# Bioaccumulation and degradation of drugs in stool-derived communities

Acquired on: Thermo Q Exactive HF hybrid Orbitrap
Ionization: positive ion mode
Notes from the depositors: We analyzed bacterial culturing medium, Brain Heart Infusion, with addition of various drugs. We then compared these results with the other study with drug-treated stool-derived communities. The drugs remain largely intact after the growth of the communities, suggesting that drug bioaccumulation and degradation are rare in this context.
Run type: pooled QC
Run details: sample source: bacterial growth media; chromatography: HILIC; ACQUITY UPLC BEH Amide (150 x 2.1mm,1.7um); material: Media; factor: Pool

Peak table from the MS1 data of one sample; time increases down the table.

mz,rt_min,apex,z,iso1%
360.019,0.86,4.5e5,-,-
237.112,0.86,3.6e5,-,-
261.204,0.87,4.8e6,-,-
250.116,0.87,3.6e6,1,15
323.080,0.87,2.3e6,1,16
118.065,0.87,1.7e6,-,-
268.166,0.87,1.5e6,-,-
186.981,0.87,1.4e6,-,-
398.022,0.87,1.3e6,-,-
509.181,0.87,1.2e6,1,29
139.087,0.87,4.7e5,-,-
360.068,0.87,4.6e5,-,-
337.140,0.87,4.6e5,-,-
136.062,0.88,4.6e6,1,6
252.149,0.88,1.8e6,-,-
328.059,0.88,1.4e6,-,-
74.523,0.88,1.0e6,-,-
245.096,0.88,9.3e5,-,-
477.244,0.88,7.9e5,-,-
74.525,0.88,6.7e5,-,-
481.138,0.88,6.0e5,-,-
241.118,0.88,4.4e5,-,-
97.076,0.88,4.2e5,-,-
288.192,0.88,4.2e5,-,-
99.056,0.88,3.4e6,-,-
455.262,0.88,9.3e5,1,44
209.129,0.88,8.3e5,-,-
223.180,0.88,6.0e5,-,-
525.224,0.88,5.1e5,-,-
579.143,0.88,4.0e5,-,-
139.068,0.88,3.5e5,-,-
257.165,0.89,2.0e6,1,16
470.261,0.89,1.4e6,1,28
113.108,0.89,6.8e5,-,-
275.160,0.89,4.1e5,-,-
109.023,0.89,3.9e5,-,-
467.287,0.89,3.8e5,-,-
81.045,0.89,3.5e5,-,-
324.093,0.89,3.4e5,-,-
270.181,0.89,3.4e5,-,-
171.149,0.89,8.1e5,-,-
233.103,0.89,7.2e5,-,-
369.086,0.89,6.6e5,-,-
127.050,0.89,6.2e5,-,-
539.239,0.89,5.2e5,-,-
171.077,0.89,3.8e5,-,-
594.143,0.89,3.7e5,-,-
243.149,0.90,3.1e6,-,-
183.095,0.90,2.7e6,-,-
524.180,0.90,1.1e6,1,35
177.139,0.90,1.1e6,-,-
204.039,0.90,7.3e5,-,-
375.067,0.90,6.5e5,-,-
184.017,0.90,5.2e5,-,-
487.258,0.90,5.1e5,-,-
484.010,0.90,4.5e5,-,-
66.049,0.90,3.8e5,-,-
68.050,0.90,3.6e5,-,-
183.076,0.90,3.5e5,-,-
680.480,0.90,3.4e5,-,-
131.082,0.91,1.9e6,-,-
170.081,0.91,1.8e6,-,-
274.119,0.91,9.2e5,-,-
125.107,0.91,4.8e5,-,-
469.277,0.91,4.6e5,-,-
149.023,0.91,4.5e5,-,-
61.040,0.91,4.8e6,-,-
85.058,0.91,9.7e5,-,-
138.069,0.91,9.4e5,-,-
85.060,0.91,6.4e5,-,-
139.963,0.91,5.0e5,-,-
170.623,0.91,4.7e5,-,-
66.048,0.91,4.3e5,-,-
68.783,0.91,3.9e5,-,-
195.104,0.91,3.4e5,-,-
230.073,0.92,3.3e6,1,16
338.080,0.92,3.1e6,1,14
114.055,0.92,3.1e6,-,-
239.118,0.92,2.1e6,-,-
202.042,0.92,2.1e6,1,17
238.134,0.92,1.6e6,-,-
209.165,0.92,1.5e6,-,-
238.119,0.92,1.1e6,-,-
167.073,0.92,7.0e5,-,-
68.782,0.92,6.3e5,-,-
72.781,0.92,4.8e5,-,-
266.052,0.92,4.4e5,-,-
310.147,0.92,4.2e5,-,-
194.097,0.92,3.8e5,-,-
228.196,0.92,3.8e5,-,-
310.228,0.92,3.4e5,-,-
74.097,0.93,5.0e6,-,-
261.127,0.93,3.6e6,-,-
282.120,0.93,1.7e6,-,-
245.092,0.93,7.2e5,-,-
538.196,0.93,5.7e5,-,-
269.192,0.93,4.5e5,-,-
216.077,0.93,4.5e5,-,-
146.067,0.93,3.4e5,-,-
201.991,0.94,1.4e6,-,-
539.180,0.94,4.3e5,-,-
331.915,0.94,3.9e5,-,-
263.034,0.94,2.6e6,-,-
105.070,0.94,8.3e5,-,-
215.070,0.94,4.8e5,-,-
204.087,0.95,3.7e6,1,9
210.114,0.95,1.3e6,-,-
249.135,0.95,8.7e5,-,-
342.075,0.95,6.4e5,-,-
516.164,0.95,4.8e5,-,-
193.088,0.95,4.7e5,-,-
144.081,0.95,4.5e5,-,-
262.208,0.95,3.9e5,-,-
116.071,0.96,3.1e6,-,-
294.118,0.96,2.8e6,1,10
226.069,0.96,1.1e6,-,-
192.088,0.96,1.0e6,-,-
202.108,0.96,8.8e5,-,-
175.123,0.96,6.1e5,-,-
199.087,0.96,5.7e5,-,-
168.066,0.96,5.6e5,-,-
328.177,0.96,5.6e5,-,-
200.139,0.96,5.1e5,-,-
337.096,0.96,4.5e5,-,-
164.071,0.96,4.5e5,-,-
262.130,0.96,4.0e5,-,-
313.176,0.96,4.0e5,-,-
501.164,0.96,3.9e5,-,-
620.267,0.96,3.9e5,-,-
283.109,0.96,3.8e5,-,-
213.130,0.96,3.7e5,-,-
334.187,0.96,3.4e5,-,-
326.044,0.96,4.8e5,-,-
274.012,0.96,3.5e5,-,-
182.081,0.97,2.4e6,-,-
315.064,0.97,1.3e6,1,14
200.092,0.97,1.0e6,-,-
515.180,0.97,8.3e5,-,-
493.148,0.97,6.0e5,-,-
162.076,0.97,4.5e5,-,-
374.229,0.97,3.4e5,-,-
244.153,0.98,9.9e5,-,-
223.144,0.98,5.3e5,-,-
485.276,0.98,4.8e5,-,-
306.027,0.98,4.5e5,-,-
203.145,0.98,3.5e5,-,-
204.123,0.98,3.4e6,1,12
414.096,0.98,1.4e6,1,22
265.001,0.98,1.1e6,-,-
129.066,0.98,7.9e5,-,-
60.537,0.98,7.5e5,-,-
144.102,0.98,7.0e5,-,-
455.123,0.98,6.8e5,-,-
79.035,0.98,6.4e5,-,-
144.066,0.98,6.0e5,-,-
100.040,0.98,5.2e5,-,-
265.118,0.98,5.1e5,-,-
75.036,0.98,4.5e5,-,-
253.011,0.98,3.5e5,-,-
249.145,0.98,3.4e5,-,-
205.064,0.99,1.0e6,-,-
231.990,0.99,8.7e5,-,-
151.042,0.99,7.0e5,-,-
483.293,0.99,6.3e5,-,-
505.275,0.99,6.1e5,-,-
233.059,0.99,6.0e5,-,-
227.058,0.99,5.9e5,-,-
116.071,1.00,2.1e6,-,-
133.032,1.00,4.5e5,-,-
356.218,1.00,3.8e6,1,19
213.980,1.00,3.6e6,-,-
197.129,1.00,3.0e6,1,10
190.107,1.00,2.5e6,-,-
129.102,1.00,2.1e6,-,-
154.990,1.00,2.1e6,-,-
398.065,1.00,1.8e6,1,25
226.127,1.00,1.8e6,-,-
269.150,1.00,8.2e5,-,-
371.054,1.00,8.0e5,-,-
280.106,1.00,7.9e5,-,-
163.087,1.00,7.9e5,-,-
384.347,1.00,6.4e5,-,-
250.967,1.00,6.2e5,-,-
98.097,1.00,5.9e5,-,-
373.245,1.00,5.8e5,-,-
60.538,1.00,5.7e5,-,-
61.794,1.00,5.1e5,-,-
231.157,1.00,4.5e5,-,-
92.544,1.00,4.2e5,-,-
378.202,1.00,4.0e5,-,-
369.166,1.00,3.6e5,-,-
61.795,1.00,3.6e5,-,-
287.208,1.01,1.5e6,1,19
433.242,1.01,1.3e6,-,-
85.040,1.01,1.2e6,-,-
291.994,1.01,1.1e6,-,-
186.095,1.01,8.7e5,-,-
228.124,1.01,7.4e5,-,-
289.176,1.01,6.4e5,-,-
174.076,1.01,6.4e5,-,-
470.170,1.01,5.7e5,-,-
268.118,1.01,4.6e5,-,-
157.097,1.02,1.0e6,-,-
413.112,1.02,6.3e5,-,-
217.118,1.02,6.0e5,-,-
345.038,1.02,5.9e5,-,-
273.017,1.02,4.9e5,-,-
164.074,1.02,4.8e5,-,-
107.061,1.02,4.7e5,-,-
169.079,1.02,2.4e6,-,-
357.038,1.02,2.0e6,1,17
257.150,1.02,1.9e6,-,-
448.156,1.02,1.7e6,1,27
231.134,1.02,1.4e6,1,13
133.105,1.02,1.4e6,-,-
259.108,1.02,1.3e6,-,-
386.065,1.02,1.0e6,-,-
224.118,1.02,1.0e6,-,-
456.318,1.02,1.0e6,-,-
265.191,1.02,1.0e6,-,-
449.237,1.02,8.2e5,-,-
257.007,1.02,6.7e5,-,-
274.176,1.02,6.4e5,-,-
154.159,1.02,5.4e5,-,-
285.017,1.02,5.1e5,-,-
173.092,1.02,4.7e5,-,-
144.138,1.02,4.2e5,-,-
115.123,1.02,3.6e5,-,-
102.055,1.02,3.5e5,-,-
90.055,1.03,2.3e6,-,-
548.276,1.03,1.1e6,-,-
345.166,1.03,9.1e5,-,-
223.108,1.03,4.6e5,-,-
434.245,1.03,3.9e5,-,-
375.260,1.03,3.8e5,-,-
267.134,1.03,3.4e5,-,-
298.116,1.04,8.5e5,-,-
299.160,1.04,4.0e5,-,-
372.065,1.04,3.8e5,-,-
140.071,1.05,2.1e6,1,10
245.150,1.05,2.1e6,1,13
146.118,1.05,1.8e6,-,-
277.119,1.05,1.6e6,1,21
139.050,1.05,1.4e6,-,-
352.185,1.05,9.9e5,-,-
184.097,1.05,9.7e5,-,-
465.107,1.05,6.1e5,-,-
188.092,1.05,5.8e5,-,-
231.022,1.05,3.9e5,-,-
234.019,1.06,4.0e6,1,8
215.139,1.06,3.8e6,1,12
197.092,1.06,2.8e6,1,12
128.107,1.06,9.7e5,-,-
228.087,1.06,7.5e5,-,-
205.097,1.06,4.3e5,-,-
522.165,1.06,6.1e5,-,-
154.050,1.06,4.3e5,-,-
281.022,1.06,3.9e5,-,-
74.097,1.07,4.8e6,-,-
440.214,1.07,1.2e6,1,23
195.113,1.07,5.7e5,-,-
473.261,1.07,4.3e5,-,-
127.087,1.07,3.5e5,-,-
322.049,1.08,4.0e6,1,14
453.198,1.08,3.2e6,1,21
194.154,1.08,1.8e6,-,-
236.101,1.08,4.8e5,-,-
310.229,1.08,4.0e5,-,-
472.187,1.08,3.6e5,-,-
489.107,1.08,3.5e5,-,-
246.091,1.08,5.0e6,-,-
748.484,1.08,4.8e6,1,41
81.017,1.08,4.4e6,-,-
229.133,1.08,2.5e6,-,-
507.118,1.08,1.6e6,1,28
363.075,1.08,9.1e5,-,-
359.036,1.08,4.3e5,-,-
185.071,1.08,3.8e5,-,-
74.097,1.09,3.9e6,-,-
186.124,1.09,1.9e6,1,13
541.105,1.09,8.9e5,1,20
229.064,1.09,7.8e5,-,-
356.036,1.09,6.8e5,-,-
158.129,1.09,5.7e5,-,-
283.129,1.09,5.1e5,-,-
261.090,1.10,2.9e6,1,14
163.123,1.10,2.6e6,1,12
198.124,1.10,3.1e6,1,11
161.060,1.10,1.3e6,-,-
344.164,1.10,7.1e5,-,-
232.083,1.10,5.7e5,-,-
222.080,1.10,4.6e5,-,-
438.199,1.11,1.6e6,1,19
509.134,1.11,6.1e5,-,-
229.118,1.12,4.9e6,1,10
492.118,1.12,8.2e5,1,28
326.153,1.12,5.3e5,-,-
240.134,1.12,4.5e5,-,-
526.106,1.12,6.3e5,1,36
214.108,1.12,5.5e5,-,-
243.149,1.12,5.0e5,-,-
198.087,1.12,4.3e5,-,-
195.149,1.13,4.5e6,1,13
494.134,1.13,7.2e5,-,-
213.100,1.13,5.7e5,-,-
158.081,1.14,4.2e6,1,7
230.154,1.14,3.0e6,-,-
324.064,1.14,1.3e6,1,20
176.092,1.14,1.0e6,-,-
84.045,1.14,6.9e5,-,-
202.123,1.14,6.5e5,-,-
253.118,1.14,6.2e5,-,-
249.187,1.14,5.9e5,-,-
193.058,1.14,5.3e5,-,-
281.107,1.14,4.0e5,-,-
171.076,1.14,5.0e6,1,9
105.066,1.14,7.1e5,-,-
248.113,1.14,5.9e5,-,-
279.083,1.14,4.1e5,-,-
116.107,1.15,7.4e5,-,-
181.079,1.15,7.3e5,-,-
258.134,1.15,5.5e5,-,-
136.043,1.15,5.1e5,-,-
125.071,1.16,3.2e6,-,-
166.098,1.16,2.8e6,-,-
111.092,1.16,2.4e6,-,-
153.066,1.16,1.8e6,-,-
152.071,1.16,1.5e6,-,-
271.176,1.16,7.0e5,-,-
190.097,1.16,4.8e5,-,-
156.138,1.16,4.6e5,-,-
72.045,1.16,3.8e5,-,-
234.085,1.16,2.1e6,-,-
423.199,1.16,8.6e5,1,21
129.066,1.16,8.5e5,-,-
233.113,1.16,7.1e5,-,-
213.087,1.16,6.2e5,-,-
301.138,1.16,6.0e5,-,-
251.176,1.16,5.3e5,-,-
133.586,1.16,4.2e5,-,-
456.191,1.16,3.7e5,-,-
248.101,1.17,1.1e6,-,-
267.077,1.18,2.0e6,1,12
100.040,1.18,1.4e6,-,-
477.118,1.18,1.0e6,1,24
117.066,1.18,4.6e5,-,-
312.028,1.18,1.3e6,-,-
307.049,1.18,1.2e6,-,-
487.231,1.19,4.4e5,-,-
282.120,1.20,4.3e6,1,12
215.118,1.20,1.7e6,1,18
260.106,1.20,1.4e6,1,15
250.116,1.20,5.3e5,-,-
328.915,1.20,4.9e5,-,-
227.085,1.20,4.1e5,-,-
290.153,1.20,5.0e6,1,16
247.111,1.20,2.7e6,-,-
293.113,1.20,2.1e6,-,-
139.123,1.20,1.3e6,-,-
263.124,1.20,1.1e6,-,-
156.113,1.20,9.6e5,-,-
207.124,1.20,7.0e5,-,-
61.273,1.20,6.1e5,-,-
281.186,1.20,4.2e5,-,-
61.274,1.20,4.0e5,-,-
95.061,1.20,3.6e5,-,-
112.095,1.20,3.4e5,-,-
273.192,1.21,3.7e5,-,-
177.139,1.22,6.0e5,-,-
206.056,1.22,4.9e5,-,-
89.116,1.22,4.2e5,-,-
376.059,1.22,7.3e5,-,-
333.202,1.22,3.6e5,-,-
314.089,1.22,3.5e5,-,-
81.017,1.23,3.4e6,-,-
298.116,1.23,2.4e6,1,17
86.060,1.23,1.9e6,-,-
214.134,1.23,7.3e5,-,-
111.092,1.24,4.8e6,-,-
321.192,1.24,1.2e6,1,21
302.133,1.24,7.3e5,-,-
295.111,1.24,6.1e5,-,-
259.108,1.24,4.9e6,-,-
211.108,1.24,1.9e6,1,8
239.139,1.24,6.5e5,-,-
222.087,1.24,6.4e5,-,-
231.080,1.24,4.9e5,-,-
69.033,1.24,4.6e5,-,-
278.187,1.24,3.9e5,-,-
88.112,1.26,4.5e6,-,-
120.081,1.26,2.2e6,1,11
229.138,1.26,6.4e5,-,-
301.130,1.26,4.1e6,-,-
231.134,1.26,1.4e6,1,11
127.039,1.26,1.4e6,-,-
242.022,1.26,3.9e5,-,-
150.058,1.26,3.8e5,-,-
79.019,1.27,4.1e5,-,-
166.086,1.28,3.3e6,1,11
169.058,1.28,9.8e5,-,-
